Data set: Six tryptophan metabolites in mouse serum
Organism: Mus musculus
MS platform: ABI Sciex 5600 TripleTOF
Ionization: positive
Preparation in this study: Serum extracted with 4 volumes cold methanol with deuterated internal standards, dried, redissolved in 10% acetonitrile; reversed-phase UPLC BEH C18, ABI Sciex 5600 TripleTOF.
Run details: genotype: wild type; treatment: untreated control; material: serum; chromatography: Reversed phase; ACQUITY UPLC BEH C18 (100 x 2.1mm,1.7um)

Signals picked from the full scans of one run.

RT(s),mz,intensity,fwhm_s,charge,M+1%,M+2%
627,984.1375,7.7e2,14,-,-,-
627,985.0194,7.5e2,14,1,89,-
627,982.6882,7.3e2,19,-,-,-
627,960.6960,7.3e2,14,-,-,-
627,879.2206,7.2e2,17,-,-,-
627,981.0217,7.1e2,14,1,97,-
627,879.0243,7.0e2,17,2,77,-
627,967.8249,6.7e2,17,-,-,-
627,983.1307,6.2e2,17,-,-,-
627,879.4235,6.1e2,17,-,-,-
627,878.6245,6.0e2,12,-,-,-
627,881.0215,5.9e2,14,-,-,-
627,987.7964,5.6e2,17,-,-,-
627,879.6258,5.5e2,14,-,-,-
627,882.4185,5.3e2,14,-,-,-
627,992.3408,4.3e2,21,-,-,-
627,994.6870,4.3e2,17,-,-,-
627,992.7002,4.1e2,19,-,-,-
627,998.8968,3.3e2,17,-,-,-
627,992.2416,3.1e2,31,-,-,-
627,880.7233,2.8e2,17,-,-,-
630,973.8100,1.5e3,17,-,-,-
630,956.5856,1.4e3,12,-,-,-
630,969.8071,1.1e3,21,-,-,-
630,935.4614,1.1e3,12,-,-,-
630,319.1603,7.6e2,17,-,-,-
630,980.9085,7.5e2,17,3,123,-
630,969.0289,7.3e2,10,-,-,-
630,966.3669,6.0e2,17,3,162,-
630,253.1425,5.1e2,14,-,-,-
630,958.4697,4.6e2,17,-,-,-
630,958.5855,4.6e2,12,-,-,-
630,988.9106,4.3e2,21,-,-,-
632,426.3085,8.3e2,17,-,-,-
632,609.3855,5.0e2,19,-,-,-
634,383.1678,2.1e3,24,-,-,-
634,975.9160,1.5e3,21,-,-,-
634,978.5739,1.1e3,12,-,-,-
634,877.2248,9.6e2,17,-,-,-
634,877.4255,9.2e2,14,-,-,-
634,981.1342,8.9e2,24,-,-,-
634,978.1300,7.5e2,19,-,-,-
634,966.4727,7.1e2,14,3,119,-
634,985.6922,5.8e2,17,-,-,-
634,984.6776,5.6e2,24,-,-,-
634,985.5680,4.8e2,10,-,-,-
634,966.2528,4.8e2,14,3,228,-
634,989.2605,4.4e2,17,-,-,-
634,991.4803,3.5e2,14,-,-,-
637,968.0331,2.2e3,14,-,-,-
637,973.4729,2.0e3,12,-,-,-
637,874.0309,1.9e3,14,-,-,-
637,874.1310,1.9e3,7,-,-,-
637,971.5906,1.7e3,14,-,-,-
637,973.5881,1.7e3,17,-,-,-
637,871.4309,1.6e3,14,-,-,-
637,974.1403,1.5e3,17,3,186,-
637,873.9281,1.4e3,10,-,-,-
637,973.6999,1.4e3,17,3,110,-
637,874.2315,1.2e3,12,-,-,-
637,877.1213,1.0e3,12,2,74,-
637,971.8129,9.5e2,33,-,-,-
637,965.1492,8.7e2,17,-,-,-
637,877.3268,8.7e2,19,-,-,-
637,874.3304,8.6e2,14,-,-,-
637,986.3737,6.9e2,12,3,110,-
637,983.0215,6.2e2,19,-,-,-
637,876.3281,5.3e2,17,-,-,-
637,967.2409,5.0e2,17,-,-,-
637,988.8077,4.8e2,17,-,-,-
639,383.2040,1.2e3,12,-,-,-
639,983.2391,8.8e2,7,3,96,-
639,979.0154,5.9e2,12,-,-,-
639,979.7980,4.7e2,21,-,-,-
642,297.1667,1.4e3,14,-,-,-
642,480.2781,4.2e2,17,-,-,-
644,389.2516,2.2e3,12,1,36,-
644,367.2697,7.7e2,17,-,-,-
644,475.2878,7.4e2,19,-,-,-
644,470.3328,5.6e2,21,-,-,-
644,653.4063,5.5e2,10,-,-,-
644,519.3161,4.3e2,12,-,-,-
644,425.3109,3.9e2,7,-,-,-
644,412.2960,3.1e2,19,-,-,-
646,428.3215,1.8e3,12,1,28,-
646,384.2945,1.0e3,19,-,-,-
646,257.1361,6.0e2,12,-,-,-
646,697.4331,5.1e2,19,-,-,-
646,343.1714,3.7e2,33,-,-,-
646,255.1198,3.5e2,10,-,-,-
646,496.3390,3.4e2,10,-,-,-
646,124.0860,3.3e2,12,-,-,-
646,211.1319,2.2e2,10,-,-,-
646,293.1969,1.9e2,10,-,-,-
646,184.9856,1.8e2,33,-,-,-
649,411.2951,5.5e2,12,-,-,-
649,261.1099,3.5e2,17,-,-,-
649,514.3605,3.0e2,10,-,-,-
649,53.0148,2.6e2,93,-,-,-
651,583.2544,2.2e3,10,-,-,-
